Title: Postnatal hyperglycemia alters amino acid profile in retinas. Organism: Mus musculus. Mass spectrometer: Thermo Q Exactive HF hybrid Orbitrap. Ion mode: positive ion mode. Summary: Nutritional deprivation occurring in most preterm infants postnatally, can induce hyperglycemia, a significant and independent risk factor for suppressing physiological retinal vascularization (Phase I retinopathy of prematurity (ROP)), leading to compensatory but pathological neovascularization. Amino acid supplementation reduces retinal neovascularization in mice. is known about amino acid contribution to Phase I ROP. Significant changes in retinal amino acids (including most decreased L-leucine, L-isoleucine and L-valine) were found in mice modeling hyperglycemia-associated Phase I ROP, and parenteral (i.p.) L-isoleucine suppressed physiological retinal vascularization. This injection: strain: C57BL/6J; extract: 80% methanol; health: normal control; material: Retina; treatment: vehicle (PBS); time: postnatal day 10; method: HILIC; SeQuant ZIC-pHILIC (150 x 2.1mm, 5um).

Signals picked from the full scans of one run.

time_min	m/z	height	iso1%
0.16	84.0644	2.7e5	-
0.16	95.0609	2.4e5	-
0.16	282.1907	1.6e5	-
0.16	96.0450	1.3e5	-
0.16	237.1693	1.1e5	-
0.16	111.0557	8.7e4	-
0.16	114.0448	6.7e4	-
0.16	168.1229	5.7e4	-
0.16	103.0759	5.7e4	-
0.16	74.0857	5.0e4	-
0.16	252.1802	3.8e4	-
0.19	151.0963	9.6e4	-
0.19	83.0475	6.0e4	-
0.19	180.0443	5.8e4	-
0.22	123.0555	2.0e5	-
0.22	202.1435	1.1e5	-
0.22	233.9146	9.3e4	-
0.22	228.2321	7.8e4	15
0.22	235.9128	7.5e4	-
0.22	167.1065	6.3e4	16
0.22	104.1075	6.1e4	-
0.22	83.0470	5.4e4	-
0.22	238.1645	4.1e4	-
0.25	185.1171	4.4e4	-
0.29	114.0917	4.7e5	5
0.32	102.0919	9.0e4	-
0.32	303.2164	4.7e4	-
0.41	127.0729	1.6e5	-
0.41	536.1658	5.6e4	-
0.41	84.0451	3.9e4	-
0.43	296.0514	3.8e4	-
0.48	180.1594	4.8e4	-
0.61	261.1208	5.3e4	-
1.04	168.9460	1.7e5	-
1.06	144.9276	8.8e4	-
1.26	234.9176	9.0e4	-
1.29	98.0718	2.9e5	-
1.29	73.0768	2.0e5	-
1.29	140.0819	1.6e5	-
1.29	137.0823	6.2e4	-
